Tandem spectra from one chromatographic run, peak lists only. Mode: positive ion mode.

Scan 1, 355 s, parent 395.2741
95.083 [2]  105.061 [2]  108.073 [2]  115.055 [3]  145.097 [3]  147.114 [3]  156.085 [2]  161.095 [2]  184.075 [4]  192.085 [2]  199.118 [2]  227.138 [2]  291.183 [3]  304.185 [3]  309.127 [2]  335.148 [2]  393.228 [29]  395.276 [100]

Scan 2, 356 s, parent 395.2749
135.079 [7]  135.112 [10]  157.111 [6]  162.130 [6]  173.129 [7]  175.065 [7]  175.147 [8]  201.154 [8]  211.144 [7]  229.079 [7]  251.187 [6]  305.223 [7]  313.141 [6]  328.306 [6]  381.122 [6]  393.219 [66]  393.301 [8]  395.273 [100]

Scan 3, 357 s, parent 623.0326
184.073 [14]  289.946 [8]  329.957 [7]  331.956 [13]  351.951 [7]  353.955 [6]  373.956 [6]  393.966 [26]  413.972 [12]  415.973 [14]  455.984 [17]  457.987 [6]  475.992 [21]  477.989 [43]  540.006 [100]  541.000 [9]  558.020 [30]  623.032 [87]

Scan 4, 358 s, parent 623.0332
184.071 [20]  289.940 [8]  331.949 [9]  351.952 [9]  353.963 [7]  373.965 [7]  393.970 [19]  413.977 [16]  415.968 [15]  455.986 [24]  457.975 [6]  475.993 [24]  477.986 [42]  478.966 [5]  540.002 [100]  541.004 [15]  558.018 [40]  623.032 [87]

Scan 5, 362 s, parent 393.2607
104.110 [39]  105.046 [42]  105.073 [48]  149.017 [46]  184.075 [100]  191.021 [43]  193.129 [44]  211.079 [40]  235.171 [51]  272.125 [43]  305.150 [54]  313.237 [41]  327.180 [43]  333.144 [58]  345.195 [54]  375.247 [49]  391.189 [43]  391.233 [62]

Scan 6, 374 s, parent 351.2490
119.083 [4]  137.058 [5]  145.099 [4]  187.148 [3]  201.160 [4]  223.127 [4]  245.231 [4]  278.117 [3]  285.162 [5]  302.825 [3]  308.238 [5]  349.147 [3]  349.233 [20]  351.249 [100]

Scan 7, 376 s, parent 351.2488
104.107 [4]  121.102 [4]  147.117 [4]  157.088 [4]  184.073 [9]  185.125 [4]  187.147 [6]  219.203 [4]  240.256 [4]  261.176 [3]  349.163 [4]  349.247 [7]  351.250 [100]

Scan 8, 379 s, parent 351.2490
119.089 [3]  131.075 [2]  137.118 [2]  149.086 [2]  184.073 [4]  202.155 [2]  236.241 [2]  261.097 [2]  264.254 [2]  265.260 [2]  266.282 [2]  288.200 [2]  305.238 [2]  319.208 [2]  319.229 [2]  322.324 [2]  349.231 [2]  351.247 [100]

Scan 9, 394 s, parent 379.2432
119.087 [4]  173.135 [4]  179.134 [6]  184.074 [4]  208.139 [4]  247.099 [4]  253.183 [6]  261.101 [5]  320.233 [4]  331.256 [4]  332.213 [7]  343.217 [9]  377.257 [5]  379.241 [100]

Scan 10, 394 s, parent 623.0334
184.073 [17]  287.946 [8]  289.947 [11]  311.946 [7]  331.950 [14]  351.959 [9]  353.954 [7]  393.972 [28]  413.973 [19]  415.966 [15]  455.987 [19]  475.990 [22]  477.987 [40]  478.982 [7]  540.007 [100]  541.009 [17]  558.015 [31]  623.034 [84]

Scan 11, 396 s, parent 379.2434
97.028 [5]  107.060 [5]  137.060 [5]  142.078 [5]  143.085 [7]  149.023 [8]  186.070 [5]  191.143 [5]  245.161 [7]  271.246 [5]  318.180 [5]  331.272 [7]  343.227 [10]  346.236 [10]  377.190 [5]  377.259 [12]  379.246 [100]

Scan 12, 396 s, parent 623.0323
184.072 [15]  283.017 [17]  289.940 [9]  331.951 [16]  333.948 [8]  337.234 [8]  341.306 [8]  351.959 [13]  393.967 [20]  413.974 [16]  415.972 [18]  455.985 [21]  475.994 [30]  477.989 [35]  540.007 [100]  541.001 [10]  558.018 [34]  623.033 [98]

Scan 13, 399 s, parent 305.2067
212.210 [6]  215.983 [7]  231.217 [6]  243.040 [6]  305.207 [100]

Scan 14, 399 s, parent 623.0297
184.072 [78]  283.017 [14]  331.953 [11]  337.234 [15]  341.301 [16]  351.961 [10]  393.968 [26]  413.976 [19]  415.970 [15]  443.252 [11]  455.986 [20]  475.996 [26]  477.987 [42]  478.984 [10]  540.007 [100]  541.012 [15]  558.017 [38]  623.029 [83]

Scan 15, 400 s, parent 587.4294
155.009 [1]  184.074 [5]  185.083 [1]  233.230 [1]  285.230 [1]  305.207 [100]  306.213 [18]  307.208 [2]  308.252 [1]  440.288 [1]  473.284 [1]  570.469 [1]  572.334 [1]  572.461 [1]  585.370 [2]  585.419 [2]

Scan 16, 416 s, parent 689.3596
184.073 [13]  185.076 [2]  305.208 [4]  307.222 [100]  307.283 [1]  308.223 [14]  309.225 [2]  347.249 [2]  363.256 [3]  377.231 [3]  391.235 [3]  405.121 [43]  406.079 [1]  406.124 [9]  407.129 [2]  423.127 [2]  446.151 [2]  687.459 [1]

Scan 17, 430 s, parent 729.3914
184.071 [13]  331.217 [1]  333.238 [100]  334.241 [20]  335.246 [3]  419.136 [19]  420.137 [4]

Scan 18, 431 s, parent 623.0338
184.068 [10]  269.941 [7]  289.943 [10]  290.930 [12]  291.938 [8]  331.950 [10]  351.960 [10]  373.961 [9]  393.965 [33]  413.976 [15]  415.968 [18]  455.985 [21]  475.990 [27]  477.986 [49]  540.003 [100]  541.000 [13]  558.015 [38]  623.031 [94]

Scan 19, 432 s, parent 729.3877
146.981 [1]  184.074 [16]  333.238 [100]  334.242 [20]  335.241 [3]  365.266 [2]  419.134 [20]  419.277 [1]  419.319 [1]  420.142 [4]  421.239 [2]

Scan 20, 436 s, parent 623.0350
287.950 [8]  289.934 [8]  291.936 [8]  321.238 [8]  331.953 [10]  351.959 [13]  393.970 [29]  413.980 [18]  415.968 [12]  455.985 [22]  457.969 [10]  475.987 [22]  477.991 [36]  478.985 [9]  540.006 [98]  541.009 [10]  558.016 [35]  623.028 [100]

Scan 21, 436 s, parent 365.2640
105.067 [24]  109.100 [19]  117.058 [8]  131.079 [13]  133.099 [14]  135.114 [7]  143.084 [13]  145.101 [8]  147.103 [12]  157.096 [9]  158.963 [8]  159.108 [9]  161.131 [9]  173.131 [17]  184.057 [11]  187.135 [8]  199.147 [18]  365.262 [100]

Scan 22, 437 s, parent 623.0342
287.951 [8]  289.942 [7]  331.950 [19]  351.957 [10]  353.955 [8]  393.971 [39]  413.982 [21]  415.962 [16]  455.988 [20]  457.988 [9]  475.989 [19]  477.989 [44]  478.985 [11]  540.005 [100]  541.010 [19]  558.017 [36]  559.020 [7]  623.034 [84]

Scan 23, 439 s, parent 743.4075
124.998 [1]  184.072 [78]  185.075 [7]  200.955 [3]  314.146 [1]  331.226 [3]  333.238 [100]  334.241 [20]  335.253 [11]  429.234 [1]  432.993 [2]  433.059 [3]  433.153 [36]  434.158 [10]  435.305 [1]  474.177 [2]  740.530 [2]  741.422 [2]

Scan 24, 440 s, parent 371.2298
110.111 [4]  149.132 [5]  160.075 [22]  184.071 [16]  192.178 [5]  226.125 [6]  229.157 [6]  257.202 [4]  300.118 [4]  324.112 [5]  335.256 [100]  336.249 [20]

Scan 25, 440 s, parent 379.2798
137.078 [4]  184.070 [12]  236.236 [4]  348.235 [4]  377.222 [5]  377.266 [19]  379.281 [100]

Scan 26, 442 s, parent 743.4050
137.046 [4]  184.072 [100]  185.069 [3]  200.950 [5]  331.227 [3]  333.239 [95]  334.244 [21]  335.254 [20]  336.252 [5]  337.242 [3]  391.288 [3]  433.090 [4]  433.151 [52]  433.285 [3]  434.156 [11]  521.244 [2]  741.404 [3]  741.448 [3]

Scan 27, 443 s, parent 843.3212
184.072 [14]  411.168 [1]  429.262 [1]  431.289 [1]  432.320 [1]  433.152 [100]  433.292 [8]  434.159 [21]  434.274 [3]  434.357 [12]  435.154 [4]  435.287 [4]  435.352 [3]  436.365 [2]  451.099 [1]  451.163 [2]  474.179 [2]  841.573 [1]

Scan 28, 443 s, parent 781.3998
184.072 [100]  185.080 [5]  335.213 [3]  335.253 [14]  336.258 [9]  369.208 [3]  371.227 [6]  373.244 [5]  375.238 [3]  375.278 [3]  433.152 [77]  434.156 [25]  434.262 [3]  435.156 [5]  445.198 [3]  469.334 [3]  779.463 [4]  779.555 [3]

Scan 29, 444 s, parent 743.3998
124.997 [3]  137.047 [4]  158.965 [2]  184.073 [100]  185.078 [11]  279.192 [3]  333.178 [3]  333.238 [43]  334.242 [9]  335.254 [31]  336.261 [8]  337.229 [3]  415.270 [3]  433.152 [33]  434.154 [7]  435.167 [2]  435.282 [2]  740.412 [3]

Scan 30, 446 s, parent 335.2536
105.066 [6]  177.128 [4]  239.239 [4]  302.205 [5]  313.194 [6]  333.210 [5]  333.243 [9]  335.254 [100]

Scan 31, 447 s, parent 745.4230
124.996 [4]  137.044 [7]  184.073 [100]  185.076 [6]  333.241 [7]  335.254 [39]  336.259 [11]  337.258 [3]  347.254 [3]  415.254 [3]  433.091 [2]  433.152 [21]  434.150 [5]  742.432 [2]  742.510 [3]  743.377 [3]  743.464 [5]  743.514 [5]

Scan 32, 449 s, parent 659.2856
137.042 [4]  184.071 [22]  240.110 [4]  333.239 [10]  335.250 [18]  337.228 [4]  347.195 [5]  347.258 [18]  348.239 [7]  357.204 [5]  363.210 [4]  391.176 [5]  656.378 [8]  656.452 [8]  657.347 [8]  657.388 [10]  657.437 [7]  659.285 [100]

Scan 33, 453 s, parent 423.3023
119.084 [47]  165.073 [45]  166.072 [36]  167.083 [37]  179.087 [52]  180.092 [73]  193.093 [43]  194.110 [68]  195.110 [30]  207.123 [37]  208.118 [41]  275.083 [43]  289.093 [54]  303.115 [74]  307.107 [37]  383.143 [68]  397.143 [42]  423.303 [100]

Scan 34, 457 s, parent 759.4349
126.021 [4]  137.048 [4]  184.072 [100]  185.074 [12]  226.950 [4]  321.165 [3]  333.237 [8]  335.258 [14]  336.261 [4]  362.261 [3]  393.238 [3]  393.294 [10]  447.108 [7]  447.168 [27]  448.169 [7]  449.183 [5]  757.429 [6]  759.428 [5]

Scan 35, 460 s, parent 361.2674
109.084 [9]  149.021 [100]  150.029 [11]  150.135 [5]  184.075 [10]  221.132 [5]  226.954 [6]  281.054 [6]  322.230 [6]  330.231 [6]  332.212 [6]  361.269 [75]

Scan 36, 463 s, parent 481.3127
169.050 [15]  170.984 [4]  180.057 [3]  184.072 [6]  191.096 [4]  225.066 [5]  283.243 [4]  303.181 [4]  313.246 [6]  352.192 [4]  378.170 [4]  399.295 [4]  447.252 [3]  448.328 [4]  478.342 [4]  479.335 [8]  481.313 [100]

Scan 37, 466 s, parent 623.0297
289.942 [9]  290.928 [9]  329.954 [6]  331.958 [15]  351.959 [8]  353.958 [7]  393.979 [18]  413.979 [14]  415.968 [16]  455.991 [15]  475.990 [27]  477.987 [43]  478.963 [6]  540.004 [100]  541.007 [11]  557.955 [6]  558.020 [34]  623.036 [84]

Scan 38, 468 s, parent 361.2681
96.085 [5]  111.117 [7]  121.023 [11]  148.967 [6]  149.021 [100]  150.030 [15]  167.032 [7]  185.078 [7]  246.153 [6]  361.263 [26]

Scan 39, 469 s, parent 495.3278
139.100 [2]  154.126 [3]  183.055 [10]  184.073 [5]  224.086 [2]  313.263 [5]  347.213 [2]  412.241 [3]  429.299 [4]  450.349 [3]  461.443 [2]  465.319 [2]  483.247 [3]  493.279 [6]  493.339 [10]  495.327 [100]

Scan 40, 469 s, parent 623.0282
311.950 [10]  331.951 [16]  351.957 [10]  354.939 [9]  393.972 [32]  413.974 [20]  415.974 [15]  455.986 [26]  457.967 [9]  475.992 [34]  477.984 [41]  540.006 [100]  541.011 [15]  557.977 [15]  558.020 [25]  559.015 [10]  621.423 [11]  623.030 [88]

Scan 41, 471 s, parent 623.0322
289.946 [6]  331.952 [11]  351.965 [6]  352.927 [6]  393.968 [19]  413.978 [25]  415.973 [12]  455.990 [15]  457.979 [8]  475.999 [20]  477.989 [30]  478.998 [9]  539.905 [7]  540.007 [81]  541.003 [13]  558.019 [31]  621.395 [8]  623.030 [100]

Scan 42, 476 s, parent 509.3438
147.111 [2]  181.077 [2]  197.080 [16]  200.146 [8]  216.102 [2]  253.098 [3]  256.256 [3]  283.282 [2]  313.271 [4]  314.263 [4]  349.212 [2]  429.312 [2]  443.290 [4]  443.368 [3]  466.301 [3]  468.307 [3]  507.359 [16]  509.342 [100]

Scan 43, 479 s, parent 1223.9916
423.321 [100]  424.325 [28]  425.325 [4]  441.331 [35]  442.335 [10]  443.335 [1]  464.349 [6]  465.346 [2]  823.654 [4]  824.661 [2]

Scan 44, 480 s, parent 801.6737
184.072 [44]  185.075 [2]  287.117 [2]  365.319 [3]  383.333 [4]  384.331 [2]  399.248 [55]  400.254 [15]  401.340 [100]  402.267 [2]  402.344 [30]  403.285 [1]  403.345 [6]  411.251 [1]  421.288 [2]  421.323 [8]  422.328 [4]  423.302 [2]

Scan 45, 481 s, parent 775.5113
184.073 [45]  185.076 [4]  226.954 [2]  287.098 [2]  287.132 [2]  301.151 [3]  396.291 [1]  397.233 [5]  399.099 [2]  399.248 [100]  400.251 [30]  401.226 [3]  401.260 [4]  421.332 [2]  422.335 [1]  440.283 [2]  463.294 [2]  773.540 [2]

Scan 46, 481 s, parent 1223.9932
158.086 [2]  184.074 [7]  226.947 [4]  378.879 [3]  423.193 [3]  423.323 [100]  424.320 [20]  425.317 [6]  441.262 [4]  441.328 [25]  442.323 [5]  464.345 [7]  465.216 [3]  687.383 [2]  812.561 [3]  823.654 [4]  824.666 [3]  836.669 [2]

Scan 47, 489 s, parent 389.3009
95.084 [6]  148.992 [18]  149.024 [100]  150.021 [10]  167.035 [10]  183.125 [6]  184.068 [10]  250.187 [9]  317.137 [7]  351.208 [5]  360.252 [9]

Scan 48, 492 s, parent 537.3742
109.064 [5]  200.895 [6]  200.946 [17]  225.066 [4]  225.109 [39]  256.261 [5]  281.129 [11]  282.151 [5]  311.297 [7]  313.266 [12]  314.263 [4]  315.246 [4]  335.255 [4]  341.136 [4]  502.337 [5]  534.388 [6]  535.375 [10]  537.369 [100]

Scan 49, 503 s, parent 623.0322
289.944 [17]  305.206 [9]  331.955 [17]  351.951 [13]  373.967 [7]  393.974 [30]  413.962 [16]  415.969 [17]  455.989 [24]  457.981 [12]  475.994 [15]  477.987 [51]  540.004 [100]  541.018 [10]  558.025 [37]  621.388 [24]  621.423 [23]  623.029 [90]

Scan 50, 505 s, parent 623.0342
204.975 [10]  206.977 [8]  290.933 [9]  331.957 [30]  393.970 [26]  413.972 [18]  415.971 [15]  455.978 [17]  457.976 [10]  475.995 [30]  477.983 [46]  540.010 [100]  541.003 [11]  558.020 [40]  620.458 [8]  621.416 [36]  621.453 [37]  623.036 [84]

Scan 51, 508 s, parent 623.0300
289.944 [13]  331.950 [21]  393.967 [24]  413.972 [15]  415.962 [15]  455.987 [19]  475.993 [21]  477.984 [42]  478.991 [11]  539.935 [11]  540.009 [87]  540.994 [13]  558.020 [27]  620.432 [10]  621.380 [15]  621.432 [18]  621.471 [22]  623.033 [100]

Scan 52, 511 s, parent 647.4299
211.112 [5]  275.282 [5]  333.121 [5]  333.240 [100]  334.248 [27]  335.206 [8]  337.136 [6]  337.173 [20]  339.197 [11]  351.216 [9]  363.199 [5]  381.233 [5]  636.818 [4]  644.384 [5]  645.381 [8]  645.424 [24]  645.481 [14]  647.434 [53]

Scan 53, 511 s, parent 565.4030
122.061 [3]  157.989 [3]  158.965 [17]  159.117 [3]  159.965 [3]  182.078 [6]  183.062 [7]  184.888 [3]  198.123 [3]  226.950 [20]  231.143 [6]  253.141 [26]  284.290 [3]  309.172 [11]  312.308 [4]  313.262 [3]  563.406 [8]  565.409 [100]

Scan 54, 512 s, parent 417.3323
105.062 [6]  134.983 [7]  179.111 [6]  233.214 [6]  365.334 [7]  415.322 [7]  417.334 [100]

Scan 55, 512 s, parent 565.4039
95.083 [8]  158.960 [33]  183.062 [21]  184.891 [8]  225.114 [10]  226.952 [51]  239.132 [8]  253.141 [35]  254.138 [7]  265.168 [6]  283.250 [7]  284.272 [8]  309.161 [16]  313.259 [13]  335.265 [7]  563.370 [15]  563.405 [17]  565.405 [100]

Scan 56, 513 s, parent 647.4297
174.952 [5]  200.949 [5]  242.942 [6]  243.212 [5]  250.165 [4]  252.875 [6]  293.210 [5]  294.197 [4]  310.926 [6]  333.240 [100]  334.232 [17]  335.249 [8]  337.177 [17]  338.170 [8]  644.430 [5]  645.386 [6]  645.429 [21]  647.434 [54]

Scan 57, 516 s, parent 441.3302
185.074 [3]  204.069 [3]  438.419 [4]  441.335 [100]

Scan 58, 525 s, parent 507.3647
136.113 [6]  184.894 [10]  206.057 [6]  236.117 [5]  284.318 [9]  463.309 [6]  469.323 [6]  504.308 [7]  505.385 [19]  507.369 [100]

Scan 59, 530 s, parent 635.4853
158.946 [4]  158.966 [7]  185.163 [3]  195.101 [3]  226.878 [5]  226.951 [37]  283.268 [5]  323.190 [3]  324.226 [3]  333.219 [3]  351.245 [11]  352.244 [4]  379.237 [6]  407.235 [3]  632.498 [7]  633.392 [5]  633.480 [19]  635.481 [100]

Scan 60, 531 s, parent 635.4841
158.949 [5]  158.968 [7]  200.955 [3]  226.875 [4]  226.946 [20]  253.107 [3]  294.859 [3]  323.221 [16]  324.213 [8]  338.239 [3]  351.251 [7]  379.245 [7]  380.242 [3]  407.289 [3]  632.488 [6]  633.389 [3]  633.459 [15]  635.484 [100]

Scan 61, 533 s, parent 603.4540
134.999 [7]  183.056 [7]  184.890 [5]  197.076 [6]  200.947 [6]  291.187 [7]  309.214 [5]  313.271 [9]  319.236 [7]  321.195 [6]  347.218 [8]  349.226 [5]  351.247 [6]  600.427 [7]  600.468 [11]  601.459 [11]  601.537 [9]  603.454 [100]

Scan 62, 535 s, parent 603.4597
135.000 [8]  145.128 [4]  158.963 [7]  200.949 [13]  291.194 [26]  307.183 [10]  319.221 [7]  320.229 [5]  321.202 [4]  321.246 [5]  323.219 [10]  347.215 [5]  600.410 [6]  600.450 [5]  601.297 [6]  601.374 [6]  601.453 [19]  603.452 [100]

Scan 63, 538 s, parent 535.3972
134.997 [9]  158.944 [10]  160.966 [9]  200.956 [11]  282.287 [17]  284.326 [30]  305.212 [37]  532.470 [10]  533.421 [49]  535.398 [100]

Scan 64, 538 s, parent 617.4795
200.952 [6]  216.918 [6]  218.921 [10]  226.953 [6]  319.208 [5]  321.199 [16]  323.218 [49]  324.229 [5]  337.177 [10]  349.202 [12]  349.232 [14]  350.241 [5]  351.249 [62]  352.261 [16]  615.396 [6]  615.434 [7]  615.473 [6]  617.471 [100]

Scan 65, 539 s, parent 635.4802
158.963 [39]  200.944 [9]  226.883 [7]  226.951 [92]  266.174 [6]  283.272 [7]  294.854 [14]  321.188 [6]  323.202 [7]  331.192 [6]  333.241 [67]  334.249 [11]  335.242 [8]  351.254 [7]  632.462 [10]  633.351 [14]  633.446 [100]  635.479 [58]

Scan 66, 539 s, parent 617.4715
200.950 [7]  216.919 [6]  321.207 [12]  322.209 [7]  323.216 [47]  324.225 [12]  333.235 [5]  337.178 [6]  349.191 [7]  349.236 [20]  350.226 [14]  351.198 [8]  351.251 [48]  352.249 [10]  539.991 [8]  579.377 [5]  615.449 [7]  617.476 [100]

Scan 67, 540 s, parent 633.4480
158.962 [56]  200.955 [13]  226.871 [8]  226.954 [85]  294.855 [7]  294.940 [8]  323.213 [6]  331.219 [8]  333.234 [100]  334.238 [20]  335.230 [9]  338.244 [7]  362.854 [9]  362.930 [7]  630.481 [8]  631.390 [7]  631.466 [36]  633.450 [96]

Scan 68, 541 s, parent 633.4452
158.960 [30]  169.069 [5]  226.875 [8]  226.952 [100]  250.172 [6]  333.241 [75]  334.237 [13]  335.226 [8]  336.227 [5]  337.187 [8]  337.235 [6]  338.240 [7]  340.258 [5]  351.258 [7]  630.475 [8]  631.407 [14]  631.493 [53]  633.447 [85]

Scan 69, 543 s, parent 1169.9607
200.952 [1]  226.951 [3]  405.163 [2]  405.310 [100]  406.233 [1]  406.314 [29]  407.313 [5]  423.225 [1]  423.323 [23]  424.260 [1]  424.324 [7]  425.323 [1]  446.332 [4]  447.345 [2]  787.632 [4]  788.636 [2]

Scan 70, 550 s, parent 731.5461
158.966 [20]  200.953 [16]  226.952 [21]  252.878 [7]  349.150 [7]  349.211 [12]  363.069 [7]  363.212 [100]  364.214 [17]  430.902 [7]  663.440 [6]  663.513 [38]  664.513 [10]  665.379 [7]  729.387 [9]  729.488 [11]  729.555 [21]  731.557 [42]

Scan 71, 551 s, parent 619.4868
226.952 [9]  238.138 [8]  291.210 [9]  291.925 [9]  293.205 [9]  323.206 [15]  349.234 [8]  351.249 [21]  351.967 [10]  393.959 [8]  415.967 [9]  475.986 [9]  477.988 [13]  540.007 [38]  558.005 [13]  616.508 [9]  617.474 [56]  619.484 [100]

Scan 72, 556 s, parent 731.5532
158.959 [4]  184.076 [7]  200.945 [4]  226.884 [4]  226.951 [19]  316.204 [3]  319.210 [3]  326.894 [3]  349.201 [11]  362.909 [5]  363.211 [100]  364.216 [21]  365.204 [9]  518.395 [3]  663.518 [5]  729.515 [12]  729.602 [4]  731.560 [52]

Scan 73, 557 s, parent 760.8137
158.965 [14]  184.079 [24]  185.078 [7]  200.948 [12]  216.922 [45]  218.920 [17]  226.952 [100]  336.924 [10]  352.904 [26]  354.892 [16]  389.232 [8]  390.213 [7]  689.484 [9]  757.512 [10]  757.573 [13]  757.632 [10]  758.469 [9]  758.587 [7]

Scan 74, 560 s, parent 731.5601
134.999 [7]  158.966 [7]  184.069 [7]  200.958 [5]  226.920 [5]  226.949 [13]  349.143 [5]  349.197 [13]  363.153 [10]  363.214 [100]  364.173 [5]  364.215 [23]  447.322 [5]  606.402 [5]  663.514 [5]  729.533 [6]  729.590 [4]  731.558 [58]

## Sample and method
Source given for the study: animalia
Instrument: maXis
Preparation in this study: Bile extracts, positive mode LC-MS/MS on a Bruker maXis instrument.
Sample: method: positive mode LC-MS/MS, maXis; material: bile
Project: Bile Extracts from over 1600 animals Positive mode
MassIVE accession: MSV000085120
